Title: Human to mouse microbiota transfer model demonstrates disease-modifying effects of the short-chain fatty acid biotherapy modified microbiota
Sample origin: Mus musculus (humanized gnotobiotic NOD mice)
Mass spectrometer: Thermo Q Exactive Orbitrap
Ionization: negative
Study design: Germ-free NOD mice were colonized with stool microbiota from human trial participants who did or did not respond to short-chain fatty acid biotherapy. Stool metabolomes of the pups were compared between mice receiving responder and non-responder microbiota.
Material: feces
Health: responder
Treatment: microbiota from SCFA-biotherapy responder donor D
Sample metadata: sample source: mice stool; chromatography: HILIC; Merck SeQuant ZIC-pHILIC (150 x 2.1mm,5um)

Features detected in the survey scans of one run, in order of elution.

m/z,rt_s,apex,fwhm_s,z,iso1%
96.9696,13,2.0e5,11,-,-
96.9696,32,2.1e5,15,-,-
109.0406,51,5.8e5,4,-,-
107.0361,51,3.9e5,4,-,-
136.0515,51,2.9e5,4,-,-
145.0516,51,2.9e5,4,-,-
132.0566,51,2.7e5,4,-,-
163.0623,51,2.6e5,4,-,-
91.0300,51,2.6e5,4,-,-
148.0515,51,2.1e5,4,-,-
107.0361,65,2.0e5,5,-,-
132.0566,74,2.8e5,4,-,-
106.0409,84,1.1e6,11,1,6
107.0361,102,2.3e5,10,-,-
96.9696,114,2.3e5,39,-,-
106.0409,138,1.6e6,9,1,6
107.0361,138,2.8e5,9,-,-
132.0566,140,2.6e5,8,-,-
90.9712,140,2.1e5,21,-,-
96.9696,148,2.1e5,11,-,-
106.0409,149,1.9e6,4,1,5
107.0361,149,4.0e5,4,-,-
109.0406,149,3.9e5,4,-,-
487.3052,176,9.0e5,11,1,24
713.4731,176,2.8e5,8,1,39
96.9696,182,2.5e5,12,-,-
745.5017,182,2.1e5,5,-,-
461.7504,183,1.2e6,14,1,25
666.0592,183,9.9e5,13,-,-
509.7502,183,5.2e5,8,-,-
924.5091,183,3.0e5,8,-,-
465.3721,184,3.0e5,4,-,-
558.4603,184,2.6e5,6,-,-
578.4869,185,2.9e5,5,-,-
452.8525,185,2.7e5,7,-,-
454.3641,185,2.1e5,6,-,-
865.5007,185,1.9e6,14,1,62
630.4775,185,5.0e5,10,-,-
278.7266,185,3.6e5,8,-,-
286.7241,185,3.1e5,7,-,-
277.7191,185,2.2e5,6,-,-
461.2489,186,2.0e6,16,-,-
738.5078,186,1.7e6,13,-,-
574.4522,186,1.3e6,12,-,-
495.3488,186,9.6e5,9,-,-
588.4676,186,9.5e5,12,-,-
602.4450,186,8.9e5,14,1,43
740.5185,186,6.8e5,13,-,-
474.2571,186,4.4e5,7,-,-
285.2147,186,3.3e5,6,-,-
509.2504,187,7.9e5,14,-,-
453.8602,187,6.5e5,8,-,-
625.4767,187,6.1e5,7,-,-
653.4574,187,4.8e5,11,-,-
577.3130,187,4.0e5,5,-,-
490.2801,187,3.9e5,6,-,-
527.3037,188,1.6e6,13,-,-
575.4667,188,1.3e6,15,1,47
566.4788,188,1.1e6,8,-,-
468.3032,188,8.4e5,8,-,-
714.5076,188,8.4e5,9,-,-
577.3510,188,8.2e5,9,-,-
577.4831,188,7.2e5,8,-,-
654.5140,188,4.6e5,8,-,-
287.2297,188,3.0e5,6,-,-
639.4955,189,1.6e6,13,-,-
505.2995,189,9.9e5,10,-,-
551.3347,189,9.1e5,10,-,-
106.0408,189,9.1e5,5,-,-
609.4740,189,5.8e5,6,-,-
448.2418,189,5.7e5,6,-,-
461.3605,189,5.0e5,6,-,-
387.1558,189,4.4e5,7,-,-
660.3567,190,1.2e6,11,-,-
315.6431,190,7.9e5,5,-,-
736.5183,190,7.7e5,8,-,-
824.5135,190,6.6e5,10,-,-
476.2912,191,1.1e6,12,-,-
445.3670,191,9.3e5,5,-,-
296.2349,191,5.8e5,7,-,-
567.4619,192,1.8e6,11,-,-
429.3734,192,1.5e6,8,-,-
591.4626,192,1.4e6,10,-,-
453.3580,192,1.3e6,12,-,-
552.4630,192,1.1e6,12,-,-
592.2949,193,1.1e6,9,-,-
475.3419,193,1.0e6,5,-,-
339.3265,193,9.4e5,8,-,-
365.3424,195,1.5e6,10,-,-
508.3169,195,2.3e6,16,-,-
187.0974,195,1.8e6,8,-,-
493.2601,195,1.2e6,7,-,-
498.2958,196,2.2e6,7,-,-
508.2756,196,1.9e6,6,-,-
524.3077,196,1.8e6,12,-,-
417.3371,196,1.7e6,5,-,-
339.1994,197,2.3e6,11,-,-
355.2642,197,2.1e6,6,-,-
441.3003,198,1.8e6,10,-,-
92.0654,208,2.2e6,34,-,-
549.3207,217,2.2e6,10,-,-
324.2906,217,1.9e6,14,-,-
453.2306,219,1.8e6,13,-,-
524.2342,221,1.7e6,31,-,-
538.3203,222,2.3e6,4,-,-
595.2871,222,1.7e6,5,-,-
355.2854,223,2.2e6,10,-,-
570.3160,223,2.1e6,33,-,-
254.1253,224,2.1e6,11,-,-
495.3077,224,2.1e6,20,-,-
185.1543,224,1.9e6,5,-,-
307.1912,224,1.9e6,5,-,-
322.7453,226,2.4e6,25,-,-
298.2746,226,2.2e6,13,-,-
297.1529,226,2.0e6,11,-,-
255.2049,227,2.4e6,7,-,-
485.1778,227,2.4e6,5,-,-
337.3112,227,1.8e6,12,-,-
283.1912,228,2.2e6,27,-,-
529.2834,228,2.2e6,12,-,-
211.0886,228,2.0e6,5,-,-
628.3239,229,2.5e6,32,-,-
187.0973,229,2.3e6,6,-,-
179.5927,229,2.0e6,6,-,-
473.3293,229,1.6e6,10,-,-
549.3213,229,1.6e6,13,-,-
491.2794,230,1.9e6,10,-,-
305.1755,231,2.4e6,24,-,-
526.2916,231,1.9e6,36,-,-
196.0939,231,1.7e6,7,-,-
327.2528,232,2.1e6,42,-,-
256.1403,232,1.6e6,12,-,-
471.3117,232,1.3e6,15,-,-
369.2641,232,1.3e6,4,-,-
305.1413,232,1.3e6,12,-,-
394.2282,233,2.1e6,24,-,-
467.3062,233,1.7e6,13,-,-
475.2885,233,1.6e6,5,-,-
262.1221,234,1.9e6,14,-,-
645.4934,234,1.3e6,9,-,-
200.1735,234,1.4e6,9,-,-
495.2742,235,1.7e6,14,-,-
431.3155,236,1.7e6,14,-,-
461.3621,237,2.1e6,25,-,-
226.6137,237,1.7e6,14,-,-
426.1950,238,1.8e6,10,-,-
562.4902,238,1.2e6,6,-,-
100.9853,239,1.2e6,7,-,-
484.2764,240,1.4e6,11,-,-
279.6142,242,2.2e6,33,-,-
324.2908,242,1.6e6,11,-,-
186.0806,242,1.5e6,6,-,-
294.2159,242,1.3e6,9,-,-
214.1890,242,1.0e6,5,-,-
277.2013,243,2.0e6,28,-,-
235.1702,243,2.3e6,44,-,-
491.3188,243,1.9e6,13,-,-
511.3285,243,1.7e6,13,-,-
498.2590,243,1.5e6,14,-,-
287.6116,244,2.2e6,19,-,-
275.2020,244,1.8e6,14,-,-
501.2834,245,1.8e6,10,-,-
357.2645,246,1.5e6,10,-,-
219.1752,247,2.2e6,42,-,-
284.1531,248,2.4e6,11,-,-
261.1783,248,1.4e6,15,-,-
472.3509,249,2.1e6,21,-,-
262.1409,250,1.4e6,9,-,-
431.3158,250,1.2e6,5,-,-
363.2178,251,2.4e6,13,-,-
269.2118,251,1.8e6,31,-,-
371.2430,251,1.6e6,20,-,-
514.3221,251,1.6e6,11,-,-
477.3576,252,1.6e6,8,-,-
275.1314,252,1.6e6,9,-,-
533.3000,252,1.6e6,6,-,-
183.1026,252,1.4e6,19,-,-
377.1978,253,1.5e6,11,-,-
225.1605,253,1.5e6,11,-,-
264.1378,253,1.5e6,11,-,-
254.1118,253,2.0e6,12,-,-
326.2083,253,1.3e6,5,-,-
292.1967,254,1.4e6,8,-,-
463.3421,254,1.2e6,7,-,-
374.2439,255,1.4e6,9,-,-
341.1962,255,1.3e6,7,-,-
392.2890,255,1.3e6,17,-,-
272.2314,255,1.3e6,17,-,-
583.2939,256,2.0e6,8,-,-
316.2573,256,1.8e6,16,-,-
200.1738,256,1.5e6,9,-,-
324.2907,257,2.4e6,19,-,-
457.3363,257,1.2e6,12,-,-
390.2026,258,1.9e6,13,-,-
255.6349,258,1.6e6,18,-,-
355.2851,258,1.2e6,5,-,-
425.2508,259,2.5e6,35,-,-
382.1692,259,2.0e6,36,-,-
474.2610,259,1.7e6,43,-,-
473.3294,259,1.5e6,17,-,-
392.2158,259,1.5e6,11,-,-
477.3575,259,1.5e6,5,-,-
380.1534,259,1.4e6,6,-,-
595.2882,259,1.2e6,10,-,-
351.2180,259,1.1e6,10,-,-
519.3238,260,2.5e6,32,-,-
279.1919,260,2.4e6,12,-,-
677.3745,260,2.2e6,28,-,-
581.3252,260,2.1e6,35,-,-
461.3621,260,1.5e6,14,-,-
431.3151,260,1.5e6,8,-,-
533.2996,260,1.5e6,21,-,-
281.1771,260,1.3e6,8,-,-
394.1984,260,1.3e6,11,-,-
455.2423,260,1.0e6,5,-,-
333.1483,261,2.1e6,12,-,-
375.2750,262,1.5e6,8,-,-
401.2529,262,1.7e6,21,-,-
227.1196,262,1.7e6,16,-,-
357.2641,262,1.2e6,8,-,-
142.0998,262,1.1e6,11,-,-
257.1660,263,1.9e6,24,-,-
479.2957,263,1.8e6,11,-,-
267.1333,264,2.2e6,38,-,-
373.1687,264,2.0e6,20,-,-
313.1085,264,2.0e6,53,-,-
570.3105,265,2.3e6,30,-,-
247.1622,265,2.3e6,24,-,-
465.2641,265,1.9e6,5,-,-
394.2293,265,1.6e6,16,-,-
624.3508,265,1.5e6,24,-,-
524.2742,265,1.3e6,5,-,-
455.3523,266,1.5e6,25,-,-
305.1755,266,1.3e6,19,-,-
277.2329,266,1.2e6,14,-,-
349.0022,266,1.1e6,7,-,-
158.1266,266,1.0e6,11,-,-
287.6114,267,2.3e6,17,-,-
449.3263,267,2.0e6,33,-,-
590.3061,267,1.8e6,21,-,-
280.2200,267,1.5e6,14,-,-
237.1133,267,1.2e6,11,-,-
319.1326,268,2.0e6,13,-,-
301.1437,268,1.6e6,13,-,-
460.2840,268,1.5e6,24,-,-
289.1125,268,1.3e6,6,-,-
225.1606,268,1.2e6,11,-,-
220.6367,268,1.2e6,12,-,-
95.9519,268,8.7e5,5,-,-
199.1339,269,1.8e6,53,-,-
298.2752,270,2.0e6,28,-,-
377.2326,270,1.3e6,8,-,-
369.2276,271,1.8e6,49,-,-
445.1988,271,1.8e6,12,-,-
442.2805,271,1.4e6,18,-,-
355.2854,271,1.3e6,10,-,-
408.2543,271,1.1e6,7,-,-
360.1478,271,1.0e6,7,-,-
263.6318,272,1.7e6,7,-,-
479.2968,272,1.4e6,8,-,-
408.2098,272,1.1e6,19,-,-
245.0487,273,1.3e6,16,-,-
447.3124,273,1.3e6,29,-,-
422.2658,274,1.8e6,44,-,-
281.2997,274,1.1e6,6,-,-
272.0930,274,1.1e6,8,-,-
284.1155,274,1.0e6,7,-,-
527.3201,275,2.3e6,14,-,-
129.0556,275,2.1e6,6,-,-
330.2356,275,1.7e6,20,-,-
363.2175,275,1.5e6,8,-,-
323.1614,275,1.1e6,8,-,-
357.1669,276,2.3e6,13,-,-
941.5088,276,2.2e6,11,-,-
94.9804,276,1.9e6,83,-,-
375.2747,276,1.6e6,5,-,-
253.0721,276,1.3e6,8,-,-
512.8352,277,2.5e6,27,-,-
367.2122,277,2.5e6,32,-,-
315.1269,277,2.0e6,12,-,-
471.3141,277,1.4e6,19,-,-
332.2515,277,1.3e6,11,-,-
317.6402,278,2.4e6,33,-,-
265.1454,278,1.8e6,21,-,-
333.1482,278,1.7e6,5,-,-
244.6237,278,1.2e6,8,-,-
233.1175,278,1.1e6,6,-,-
389.1935,279,2.3e6,7,-,-
183.1026,279,2.1e6,13,-,-
283.1996,279,2.0e6,8,-,-
389.2521,279,1.6e6,17,-,-
415.1855,279,1.5e6,9,-,-
239.0565,279,1.1e6,4,-,-
358.1701,279,9.5e5,9,-,-
362.2267,280,2.3e6,8,-,-
128.0352,280,2.2e6,6,-,-
203.1289,280,1.8e6,10,-,-
406.2675,280,1.7e6,33,-,-
209.1185,280,1.7e6,5,-,-
188.0962,280,1.5e6,20,-,-
336.1571,280,1.4e6,5,-,-
654.3004,280,1.4e6,7,-,-
142.0998,280,1.4e6,5,-,-
207.0863,280,1.0e6,7,-,-
209.0825,280,1.0e6,9,-,-
157.0869,280,1.0e6,9,-,-
373.2590,281,2.4e6,49,-,-
264.1385,281,2.4e6,18,-,-
193.0703,281,2.3e6,6,-,-
233.1019,281,2.3e6,20,-,-
601.2885,281,2.3e6,10,-,-
353.1970,281,2.1e6,7,-,-
417.2489,281,2.1e6,6,-,-
357.1916,281,2.0e6,8,-,-
235.1522,281,2.0e6,6,-,-
565.3239,281,1.9e6,7,-,-
391.2111,281,1.9e6,21,-,-
317.1970,281,1.8e6,9,-,-
185.1183,281,1.8e6,5,-,-
205.0990,281,1.8e6,5,-,-
211.0977,281,1.6e6,7,-,-
317.1507,281,1.5e6,5,-,-
219.6016,281,1.5e6,9,-,-
264.6385,281,1.5e6,14,-,-
271.1311,281,1.4e6,20,-,-
304.1169,281,1.4e6,17,-,-
303.1535,281,1.4e6,7,-,-
244.6059,281,1.4e6,5,-,-
315.1816,281,1.4e6,8,-,-
317.1153,281,1.3e6,9,-,-
330.2032,281,1.3e6,10,-,-
350.6637,281,1.2e6,5,-,-
95.9517,281,9.3e5,5,-,-
181.5863,281,8.5e5,10,-,-
323.6588,281,2.4e6,5,-,-
371.2437,281,2.3e6,24,-,-
271.1557,281,1.9e6,5,-,-
490.2177,281,1.8e6,8,-,-
379.2120,281,1.7e6,14,-,-
272.1364,281,1.7e6,5,-,-
220.0940,281,1.6e6,11,-,-
201.1132,281,1.5e6,8,-,-
202.0756,281,1.5e6,5,-,-
403.2326,281,1.5e6,13,-,-
255.1600,281,1.4e6,10,-,-
295.1305,281,1.3e6,9,-,-
355.2123,281,1.1e6,8,-,-
277.1263,281,1.1e6,6,-,-
522.2453,281,1.1e6,26,-,-
169.0870,281,9.8e5,7,-,-
355.1758,281,9.5e5,5,-,-
349.1404,282,2.4e6,5,-,-
202.1286,282,2.3e6,4,-,-
266.1270,282,1.9e6,6,-,-
232.1131,282,1.8e6,5,-,-
390.1663,282,1.8e6,5,-,-
197.1183,282,1.6e6,41,-,-
187.0970,282,1.2e6,11,-,-
533.2606,282,1.1e6,5,-,-
224.6084,283,1.9e6,5,-,-
283.1886,283,1.6e6,14,-,-
185.1059,284,7.2e5,15,-,-
225.1607,285,1.5e6,16,-,-
243.2232,285,7.3e5,14,-,-
371.2193,286,1.1e6,13,-,-
235.1702,286,9.8e5,23,-,-
471.3136,286,9.7e5,16,-,-
457.3354,286,7.7e5,9,-,-
477.3573,286,6.9e5,5,-,-
325.1398,286,6.5e5,5,-,-
466.3058,287,1.1e6,9,-,-
498.2902,287,9.7e5,10,-,-
513.2730,287,9.5e5,11,-,-
297.0411,287,7.4e5,18,-,-
324.2906,287,6.2e5,7,-,-
479.2968,288,1.0e6,22,-,-
449.3267,288,9.1e5,16,-,-
131.0712,288,6.2e5,14,-,-
480.3071,289,9.2e5,14,-,-
123.9019,289,6.6e5,15,-,-
241.1450,289,5.5e5,9,-,-
309.2226,290,1.1e6,17,-,-
287.6116,290,1.1e6,11,-,-
457.3433,290,4.9e5,5,-,-
941.5091,291,9.8e5,13,-,-
601.2887,291,8.9e5,15,-,-
463.3052,291,8.9e5,17,-,-
326.3064,291,8.8e5,14,-,-
363.2175,291,7.7e5,15,-,-
473.3300,291,4.9e5,6,-,-
440.2677,291,9.7e5,15,-,-
249.1627,291,7.5e5,6,-,-
584.2966,292,6.7e5,10,-,-
351.2173,292,6.5e5,8,-,-
293.1758,293,1.3e6,14,-,-
462.2981,293,1.0e6,14,-,-
166.0542,293,8.0e5,14,-,-
528.3275,293,7.9e5,11,-,-
533.3057,293,6.1e5,7,-,-
327.1809,293,5.9e5,9,-,-
